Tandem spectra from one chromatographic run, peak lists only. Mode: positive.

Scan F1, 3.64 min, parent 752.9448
70.0317  3
195.0937  3
263.1253  37
264.1284  6
360.1831  100
361.1866  25
362.1883  4
459.2559  3
638.3497  4
751.4387  5

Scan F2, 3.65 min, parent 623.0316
331.9437  14
393.9637  24
413.9702  14
415.9659  14
455.9822  19
475.9897  24
477.9856  38
540.0039  100
558.0151  31
623.0314  99

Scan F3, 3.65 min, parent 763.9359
183.1293  16
211.1268  18
263.1252  31
360.1832  100
361.1863  22
382.1655  6
707.3934  34
707.8948  30
708.3945  17
763.9357  18

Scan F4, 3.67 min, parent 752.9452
70.0318  4
195.0942  3
211.1282  3
263.1254  35
264.1288  6
360.1831  100
361.1864  23
459.2542  3
638.3506  4
751.4356  5

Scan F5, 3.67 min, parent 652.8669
116.0433  38
169.1119  53
310.1276  41
342.1711  42
381.2059  53
409.2011  100
410.2038  24
455.2603  44
508.2723  79
583.3220  71

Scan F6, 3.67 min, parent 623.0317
331.9435  11
393.9633  22
413.9719  16
415.9655  14
455.9828  18
475.9896  22
477.9850  37
540.0036  100
558.0148  32
623.0308  95

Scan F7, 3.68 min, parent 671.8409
70.0317  23
86.0651  21
120.0543  23
183.1294  37
229.1391  19
536.7795  21
623.3132  65
623.8118  55
624.3124  23
671.8399  100

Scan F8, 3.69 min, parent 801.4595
169.1122  72
183.1288  34
197.1093  16
211.1262  31
338.1253  50
342.2291  64
409.2021  53
437.1980  100
438.2004  25
550.2865  35

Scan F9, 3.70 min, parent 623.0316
331.9430  13
393.9628  22
413.9703  14
415.9659  13
455.9831  21
475.9897  24
477.9849  40
540.0040  100
558.0150  34
623.0318  100

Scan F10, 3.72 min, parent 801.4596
169.1122  88
183.1292  34
197.1093  20
211.1266  40
338.1252  59
342.2291  68
409.2014  62
437.1971  100
438.2002  28
550.2853  31

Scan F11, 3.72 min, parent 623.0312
331.9435  13
393.9631  24
413.9703  14
415.9653  15
455.9830  18
475.9890  22
477.9857  37
540.0040  98
558.0150  30
623.0317  100

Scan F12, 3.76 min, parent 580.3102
70.0318  48
86.0654  73
118.0598  41
169.1119  100
195.0578  22
213.0695  22
231.1549  44
338.1247  22
424.2057  32
500.2831  33

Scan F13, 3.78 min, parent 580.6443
70.0315  49
86.0652  61
118.0589  24
167.0606  18
169.1117  100
197.1105  24
231.1548  33
263.1241  48
424.2065  22
500.2823  20

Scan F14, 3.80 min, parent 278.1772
91.0241  49
105.0416  55
117.0430  66
155.0629  38
179.0646  34
191.0663  100
205.0828  56
218.0918  70
233.1164  68
278.1772  32

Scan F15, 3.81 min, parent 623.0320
331.9441  12
393.9635  23
413.9703  14
415.9661  14
455.9822  22
475.9897  24
477.9851  38
540.0035  100
558.0146  34
623.0313  97

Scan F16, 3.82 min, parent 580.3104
70.0314  36
110.0440  45
120.0541  29
129.0780  29
169.1127  41
197.1089  18
226.1384  22
229.1395  21
263.1253  100
264.1274  19

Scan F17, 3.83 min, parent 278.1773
91.0240  50
105.0416  58
117.0431  68
155.0629  37
179.0646  35
191.0661  100
204.0748  36
205.0828  52
218.0917  70
233.1163  67

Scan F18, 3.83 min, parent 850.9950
169.1123  51
183.1284  26
211.1258  26
231.1537  67
338.1250  47
409.2018  67
437.1969  100
441.3019  50
550.2838  41
607.3076  20

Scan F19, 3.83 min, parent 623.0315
331.9436  10
393.9635  22
413.9706  13
415.9665  13
455.9823  20
475.9896  21
477.9854  38
540.0038  100
558.0152  33
623.0311  100

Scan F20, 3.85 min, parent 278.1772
91.0240  50
105.0414  56
117.0429  73
155.0630  40
179.0646  40
191.0661  100
204.0747  35
205.0827  56
218.0919  70
233.1161  69

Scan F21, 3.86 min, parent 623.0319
331.9442  11
393.9643  22
413.9712  13
415.9667  14
455.9825  19
475.9901  22
477.9860  35
540.0042  100
558.0149  30
623.0319  94

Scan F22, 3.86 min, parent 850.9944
169.1120  43
183.1279  22
211.1261  31
231.1546  55
324.2190  30
338.1234  30
409.2030  53
437.1980  100
441.3019  32
550.2860  31

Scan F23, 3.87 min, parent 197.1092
70.0321  41
72.0478  12
98.0307  48
100.0450  12
124.0859  68
124.9919  15
153.0426  30
154.0511  100
169.1121  33
197.1105  30

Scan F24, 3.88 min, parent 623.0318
331.9443  14
393.9630  24
413.9706  16
415.9662  13
455.9821  21
475.9904  22
477.9851  38
540.0037  100
558.0151  31
623.0315  88

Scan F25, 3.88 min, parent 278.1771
91.0243  48
105.0418  52
117.0428  64
155.0629  41
179.0653  38
191.0661  100
205.0836  47
218.0918  80
233.1160  76
278.1777  36

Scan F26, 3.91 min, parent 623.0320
331.9434  12
393.9631  24
413.9700  17
415.9662  15
455.9835  20
475.9892  23
477.9852  40
540.0040  100
558.0152  33
623.0314  92

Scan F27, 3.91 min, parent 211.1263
70.0320  53
86.0649  19
98.0302  46
114.0635  46
138.1034  75
153.0430  17
154.0505  100
155.0570  13
183.1285  27
211.1262  77

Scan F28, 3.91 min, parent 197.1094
70.0319  29
72.0480  21
98.0308  56
100.0464  28
124.0857  63
153.0414  23
154.0502  100
155.0556  12
169.1125  24
197.1104  32

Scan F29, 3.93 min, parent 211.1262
70.0309  70
86.0649  27
98.0307  64
114.0642  50
138.1035  79
153.0422  19
154.0504  100
155.1321  23
183.1288  26
211.1258  76

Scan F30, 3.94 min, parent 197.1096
70.0313  36
72.0476  21
98.0311  46
100.0453  14
124.0861  42
141.1134  11
153.0420  19
154.0511  100
169.1103  22
197.1100  41

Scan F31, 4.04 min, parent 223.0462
151.0002  6
169.0134  11
190.9814  71
191.9824  6
207.0141  58
208.0150  10
208.9942  100
209.9940  12
210.9912  10
214.9689  6

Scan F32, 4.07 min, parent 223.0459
73.0135  5
130.9756  6
169.0134  14
190.9815  53
196.9541  6
207.0145  52
208.0147  7
208.9938  100
209.9931  13
210.9920  8

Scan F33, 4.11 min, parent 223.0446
98.9483  15
130.9767  13
148.9985  16
169.0126  13
177.0713  31
190.9830  54
195.0836  33
207.0138  43
208.9930  100
210.1072  35

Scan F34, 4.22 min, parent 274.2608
70.0318  3
88.0447  10
102.0624  4
106.0578  12
148.9874  1
230.2316  3
231.2353  1
256.2490  21
257.2523  2
274.2604  100

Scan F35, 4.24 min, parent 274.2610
70.0315  3
88.0449  10
102.0628  4
106.0573  8
130.9760  2
212.2195  2
230.2323  4
256.2485  22
257.2539  2
274.2607  100

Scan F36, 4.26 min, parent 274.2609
70.0313  4
88.0446  12
102.0630  6
106.0580  10
148.9899  2
212.2202  2
230.2326  3
256.2489  22
257.2548  4
274.2605  100

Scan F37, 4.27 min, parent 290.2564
88.0452  20
118.0590  8
119.0603  2
148.9887  3
242.2321  100
243.2344  12
272.2473  2
290.2567  30

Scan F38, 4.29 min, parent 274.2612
70.0316  9
86.0276  6
88.0439  13
106.0564  10
130.9747  8
166.9986  6
191.0645  6
254.2322  27
256.2459  17
274.2603  100

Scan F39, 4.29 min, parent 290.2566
84.0486  5
88.0450  15
92.9900  4
118.0594  7
130.9759  8
242.2316  100
243.2332  7
272.2479  8
290.2586  26

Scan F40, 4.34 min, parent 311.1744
111.0155  12
125.0324  8
153.0317  23
163.0888  5
181.1032  10
191.0871  17
209.0989  100
210.1038  8
237.0961  11
309.1223  4

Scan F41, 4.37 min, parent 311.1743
111.0167  9
125.0334  6
153.0314  24
163.0887  6
181.1022  8
191.0874  19
209.0994  100
210.1007  9
237.0958  13
309.1197  9

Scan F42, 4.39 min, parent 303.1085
105.0427  13
130.9759  4
133.0398  52
134.0439  6
148.9877  4
151.0528  36
161.0746  22
179.0862  100
180.0884  7
230.2335  5

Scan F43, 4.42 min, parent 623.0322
331.9434  14
393.9632  26
413.9702  14
415.9656  15
455.9824  21
475.9902  24
477.9851  41
540.0034  100
558.0155  36
623.0311  98

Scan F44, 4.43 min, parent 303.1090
105.0409  18
107.0574  5
130.9745  4
133.0391  49
151.0533  23
161.0756  28
179.0862  100
180.0889  7
301.1292  3

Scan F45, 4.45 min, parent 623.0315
331.9447  13
393.9631  25
413.9703  17
415.9665  14
455.9825  21
475.9890  25
477.9851  36
540.0040  100
558.0151  33
623.0314  88

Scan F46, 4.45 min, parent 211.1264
70.0312  49
86.0662  23
98.0299  87
114.0635  26
138.1029  61
153.0428  17
154.0520  100
155.1313  15
183.1295  48
211.1266  71

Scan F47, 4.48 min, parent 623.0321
331.9435  12
393.9630  23
413.9702  14
415.9663  13
455.9826  20
475.9904  23
477.9858  37
540.0042  100
558.0146  31
623.0313  86

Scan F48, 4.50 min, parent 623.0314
331.9438  15
393.9631  26
413.9714  17
415.9655  13
455.9822  23
475.9896  24
477.9852  39
540.0035  100
558.0146  32
623.0310  87

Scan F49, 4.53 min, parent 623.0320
331.9442  13
393.9642  25
413.9699  16
415.9665  14
455.9827  21
475.9895  24
477.9854  38
540.0038  100
558.0150  33
623.0315  89

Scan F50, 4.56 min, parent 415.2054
91.0239  4
107.0575  12
108.0617  3
119.0588  100
120.0630  9
133.0410  4
135.0549  14

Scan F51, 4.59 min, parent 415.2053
91.0242  3
105.0421  4
107.0575  12
117.0417  3
119.0587  100
120.0629  14
130.9768  3
135.0553  14
136.0586  3
148.9902  2

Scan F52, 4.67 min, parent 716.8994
86.0651  37
129.0759  28
176.0164  70
201.1047  66
226.1022  22
229.1024  30
247.0590  100
258.0937  29
318.1029  29
433.1325  42

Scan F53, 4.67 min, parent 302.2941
88.0447  9
91.0247  3
102.0632  5
106.0566  3
113.0314  4
148.9897  3
186.9717  3
224.9945  3
284.2810  16
302.2935  100

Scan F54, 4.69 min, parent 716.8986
86.0650  48
129.0778  55
176.0173  100
201.1044  45
219.0641  26
247.0579  85
284.1464  31
286.1266  26
318.0993  34
433.1311  58

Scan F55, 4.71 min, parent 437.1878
105.0420  6
110.0441  10
129.0765  5
130.9767  8
266.1468  8
303.1083  19
437.1868  100

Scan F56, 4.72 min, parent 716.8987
86.0649  64
129.0769  65
176.0172  100
201.1053  55
219.0627  33
229.1041  26
247.0592  90
286.1288  43
318.1012  35
433.1327  51

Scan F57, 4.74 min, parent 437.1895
95.0539  4
110.0439  11
116.0434  4
148.9864  6
167.0012  5
211.1274  5
303.1091  12
304.1091  4
319.0836  4
437.1867  100

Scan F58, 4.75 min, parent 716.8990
86.0655  55
129.0770  53
176.0168  91
201.1052  50
219.0621  31
247.0586  100
258.0960  35
286.1295  27
318.1017  44
433.1312  63

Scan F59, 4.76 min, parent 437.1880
70.0335  9
99.0147  6
105.0407  9
110.0421  19
129.0746  9
130.9773  6
148.9862  9
183.1312  7
217.1139  7
437.1880  100

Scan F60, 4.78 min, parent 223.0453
130.9776  20
148.9736  8
166.9978  8
169.0132  14
190.9814  93
196.9577  12
207.0143  73
208.9938  100
209.9923  11
210.9857  8

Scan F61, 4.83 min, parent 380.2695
116.0121  4
120.0528  8
130.9770  5
166.0413  6
200.0964  4
320.2448  100
321.2457  15
380.2703  82

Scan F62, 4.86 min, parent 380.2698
148.9887  3
194.0956  2
211.1268  3
318.2285  3
320.2447  81
321.2491  15
362.2601  2
378.1711  2
380.2693  100

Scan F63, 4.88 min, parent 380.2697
81.0417  8
166.9988  6
318.2296  21
320.2446  100
321.2498  13
378.2479  5
380.2697  100

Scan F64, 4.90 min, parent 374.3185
95.0560  6
130.9758  14
148.9890  23
166.9994  9
185.0142  4
223.0291  6
255.2182  100
256.2220  26
333.1541  5
374.3209  5

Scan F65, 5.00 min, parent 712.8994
86.0662  38
129.0773  43
176.0155  86
201.1059  63
231.0631  67
247.0596  100
286.1267  35
318.1000  37
417.1390  39
433.1367  38

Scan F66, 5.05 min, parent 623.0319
331.9437  12
393.9632  23
413.9706  16
415.9658  13
455.9827  22
475.9899  24
477.9855  42
540.0040  100
558.0157  33
623.0314  94

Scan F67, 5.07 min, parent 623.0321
331.9438  12
393.9636  26
413.9705  14
415.9661  13
455.9821  20
475.9901  24
477.9847  38
540.0040  100
558.0150  32
623.0319  85

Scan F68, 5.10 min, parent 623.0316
331.9434  12
393.9638  24
413.9712  17
415.9667  15
455.9827  21
475.9896  26
477.9854  40
540.0041  100
558.0147  31
623.0314  93

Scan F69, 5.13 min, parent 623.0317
331.9438  14
393.9631  26
413.9699  16
415.9663  15
455.9831  22
475.9900  23
477.9854  38
540.0037  100
558.0148  31
623.0314  89

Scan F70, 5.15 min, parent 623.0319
331.9446  13
393.9633  24
413.9712  15
415.9666  13
455.9824  20
475.9902  24
477.9851  38
540.0035  100
558.0152  32
623.0313  87

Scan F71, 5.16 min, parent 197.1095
70.0310  31
72.0464  14
98.0310  56
100.0471  15
124.0861  37
141.1139  14
154.0505  100
155.0560  8
169.1119  10
197.1097  25

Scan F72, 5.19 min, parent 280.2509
91.0233  63
95.0559  77
105.0410  50
117.0442  80
130.9749  95
148.9961  100
191.0655  70
205.0849  53
218.0906  50
236.1586  79

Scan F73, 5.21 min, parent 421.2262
130.9756  37
146.9581  46
148.9900  29
167.0003  17
203.0275  9
211.1248  10
221.0380  27
321.1335  54
419.1759  22
421.2261  100

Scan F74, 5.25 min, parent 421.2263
130.9757  58
146.9582  56
148.9935  33
167.0018  15
211.1276  13
221.0392  49
321.1336  82
362.2576  53
419.1779  16
421.2291  100

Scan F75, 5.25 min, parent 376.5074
130.9768  66
148.9898  100
223.0364  34

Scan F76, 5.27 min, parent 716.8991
86.0647  50
129.0761  35
176.0170  92
201.1049  57
219.0636  26
229.1026  29
247.0589  100
286.1274  30
318.1033  33
433.1342  46

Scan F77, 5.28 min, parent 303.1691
120.9872  40
136.9837  65
137.9863  9
152.9801  50
154.9960  34
170.9926  100
171.9930  14
203.0726  8
221.0853  13
237.0802  16

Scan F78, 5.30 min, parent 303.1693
118.9709  6
120.9875  53
136.9842  44
152.9807  44
154.9962  40
170.9926  100
171.9928  13
172.9901  10
221.0837  17
237.0817  9

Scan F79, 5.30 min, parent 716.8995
86.0654  39
129.0772  26
176.0171  89
201.1047  55
219.0616  33
229.1019  35
247.0591  100
318.1017  46
415.1219  25
433.1314  37

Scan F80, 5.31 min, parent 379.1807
105.0444  5
117.0105  5
130.9761  7
148.9887  8
247.9216  6
379.1796  100

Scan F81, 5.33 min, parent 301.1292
118.9724  8
120.9873  35
121.9864  6
136.9840  43
138.9994  6
152.9792  37
154.9965  31
170.9928  100
203.0729  10
221.0866  8

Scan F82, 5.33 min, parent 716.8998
86.0649  47
129.0757  45
176.0162  98
201.1058  54
219.0625  19
229.1012  30
231.0650  24
247.0596  100
318.1004  28
433.1355  47

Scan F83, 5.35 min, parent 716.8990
86.0648  43
129.0775  34
176.0173  77
199.1622  28
201.1040  42
219.0624  25
229.1014  26
247.0590  100
286.1301  26
433.1335  37

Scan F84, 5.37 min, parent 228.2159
74.0265  2
83.0533  2
86.0294  2
88.0448  18
95.0557  3
102.0631  14
109.0747  2
116.0790  6
144.1153  2
228.2156  100

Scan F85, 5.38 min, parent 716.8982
86.0656  37
129.0763  36
176.0170  100
201.1061  38
219.0615  34
231.0630  36
247.0598  96
318.0988  21
369.1337  24
433.1315  32

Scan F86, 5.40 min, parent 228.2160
74.0270  7
88.0453  13
89.0481  3
98.9471  4
102.0626  16
116.0783  7
130.0971  5
158.1301  4
228.2156  100

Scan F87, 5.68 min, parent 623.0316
331.9441  12
393.9636  22
413.9713  15
415.9653  14
455.9829  19
475.9898  24
477.9853  38
540.0043  94
558.0144  32
623.0314  100

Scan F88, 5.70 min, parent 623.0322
331.9439  12
393.9631  21
413.9707  14
415.9663  16
455.9823  19
475.9892  20
477.9850  35
540.0035  98
558.0143  31
623.0314  100

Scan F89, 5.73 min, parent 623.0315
331.9440  12
393.9640  23
413.9707  15
415.9664  14
455.9829  17
475.9903  21
477.9852  36
540.0042  100
558.0146  34
623.0318  94

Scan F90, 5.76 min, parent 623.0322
331.9435  13
393.9632  20
413.9695  14
415.9654  14
455.9822  19
475.9889  21
477.9849  36
540.0035  96
558.0144  29
623.0316  100

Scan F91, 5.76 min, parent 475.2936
251.0322  100
252.0346  11
269.0421  3
307.0974  80
308.1008  19
325.1087  3
363.1626  66
364.1657  12
365.1704  2
419.2267  6

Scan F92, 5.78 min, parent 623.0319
331.9437  14
393.9634  26
413.9707  16
415.9658  12
455.9820  20
475.9890  21
477.9858  38
540.0038  100
558.0157  33
623.0316  87

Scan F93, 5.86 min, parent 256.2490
74.0275  3
81.0379  1
88.0446  10
97.0711  2
102.0630  12
116.0808  4
130.0968  2
144.1138  2
200.1811  3
256.2488  100

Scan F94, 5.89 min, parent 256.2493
69.0383  2
74.0277  2
88.0446  14
102.0627  10
111.0535  2
116.0805  4
130.0977  3
144.1146  3
186.1666  4
256.2491  100

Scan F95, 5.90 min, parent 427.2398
109.0735  8
167.0822  24
170.9916  5
188.9956  11
299.2476  4
301.1284  21
311.2826  100
312.2845  17
315.1077  33
427.2405  81

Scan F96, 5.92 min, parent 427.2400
98.9557  7
167.0825  13
188.9948  27
299.2449  9
301.1249  12
311.2835  100
312.2816  10
315.1091  27
333.0650  7
427.2371  71

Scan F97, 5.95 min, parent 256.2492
69.0346  2
74.0301  3
86.0293  3
88.0452  12
97.0689  2
102.0631  14
107.0587  2
111.0519  3
186.1617  2
256.2491  100

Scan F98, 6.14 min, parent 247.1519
103.0281  6
107.0314  8
120.0540  29
124.0605  100
125.0626  5
148.0633  21
149.0685  6
154.0496  16
165.0938  11
199.1023  4

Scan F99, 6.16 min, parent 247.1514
91.0240  4
107.0326  14
109.0760  3
120.0540  12
124.0612  100
148.0636  25
149.0663  8
154.0507  17
165.0935  4
189.0942  4

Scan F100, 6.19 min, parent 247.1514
98.0287  4
107.0305  5
120.0552  24
124.0612  100
148.0635  20
154.0508  12
155.0518  5
165.0890  7
172.0933  5
189.0927  4

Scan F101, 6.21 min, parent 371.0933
73.0142  34
149.0222  18
266.9870  35
268.9666  48
283.0180  23
284.9973  100
299.0502  52
300.0495  17
368.4166  40
369.4187  19

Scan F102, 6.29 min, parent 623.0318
331.9440  13
393.9641  23
413.9709  16
415.9667  15
455.9823  24
475.9897  23
477.9851  39
540.0040  100
558.0148  34
623.0319  96

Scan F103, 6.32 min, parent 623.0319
331.9435  14
393.9641  24
413.9705  18
415.9666  14
455.9825  21
475.9901  23
477.9855  38
540.0035  100
558.0145  34
623.0323  95

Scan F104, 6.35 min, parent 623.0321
331.9435  12
393.9635  23
413.9706  16
415.9663  14
455.9826  19
475.9895  24
477.9848  39
540.0036  100
558.0147  33
623.0319  91

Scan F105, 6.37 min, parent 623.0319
331.9448  12
393.9639  25
413.9707  17
415.9664  15
455.9824  22
475.9889  24
477.9856  40
540.0034  100
558.0145  32
623.0312  90

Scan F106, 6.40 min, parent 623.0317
331.9438  12
393.9636  24
413.9708  15
415.9669  14
455.9831  20
475.9897  25
477.9856  37
540.0040  100
558.0147  32
623.0311  88

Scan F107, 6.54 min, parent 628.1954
223.0473  47
225.0272  32
284.9976  38
299.0498  48
300.0511  23
355.0609  100
356.0619  40
357.0594  21
359.0217  29
371.0923  13

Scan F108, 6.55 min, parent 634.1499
223.0472  10
299.0514  6
301.0504  7
302.0480  6
355.0637  11
356.0612  11
357.0595  17
358.0568  14
361.0150  7
634.1505  100

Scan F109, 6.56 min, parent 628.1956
223.0474  44
225.0262  32
284.9970  42
299.0493  54
300.0509  13
355.0601  100
356.0615  40
357.0581  19
359.0202  26
371.0941  15

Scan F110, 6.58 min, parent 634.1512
223.0461  8
225.0406  9
285.9994  6
286.9990  7
300.0503  8
301.0483  7
356.0604  13
357.0605  17
358.0571  12
634.1519  100

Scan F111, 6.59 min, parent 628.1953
223.0465  50
225.0264  38
284.9979  42
299.0505  52
300.0517  18
355.0604  100
356.0612  33
357.0596  22
359.0189  26
371.0938  15

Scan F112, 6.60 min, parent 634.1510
223.0464  12
224.0482  8
225.0319  8
286.9945  9
301.0470  14
355.0609  7
356.0606  15
357.0568  24
358.0571  17
634.1507  100

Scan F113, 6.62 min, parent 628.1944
223.0474  58
225.0262  30
284.9978  46
285.9966  16
299.0499  62
300.0521  17
355.0603  100
356.0609  43
357.0588  18
359.0205  24

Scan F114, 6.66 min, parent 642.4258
136.9821  19
152.9802  14
170.9917  32
283.2494  28
391.2986  42
392.3005  12
407.2950  9
639.3784  10
640.5881  17
642.4266  100

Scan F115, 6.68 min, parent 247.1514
98.0306  8
107.0323  14
120.0535  12
124.0609  100
125.0646  5
148.0627  24
154.0508  7
165.0906  14
189.0918  5
203.0871  3

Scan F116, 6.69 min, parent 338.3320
102.0653  4
111.0509  3
134.0718  3
256.2496  100
257.2520  22
338.3315  22

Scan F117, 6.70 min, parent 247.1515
70.0332  3
83.0290  4
107.0301  5
120.0545  11
124.0612  100
125.0640  8
148.0639  26
154.0524  12
165.0898  7
172.0900  3

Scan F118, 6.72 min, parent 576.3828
123.0904  5
177.0916  7
573.3105  5
573.4341  7
573.4883  5
574.4545  6
574.5110  5
576.3833  100

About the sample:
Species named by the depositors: Skin microbe isolates
MS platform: impact HD
Setting: human skin isolate
Material: culture extract of skin isolate
Medium: TSB
Extract: SPE HLB, 100% MeOH elution
Study: Human Skin Microbiome Isolates
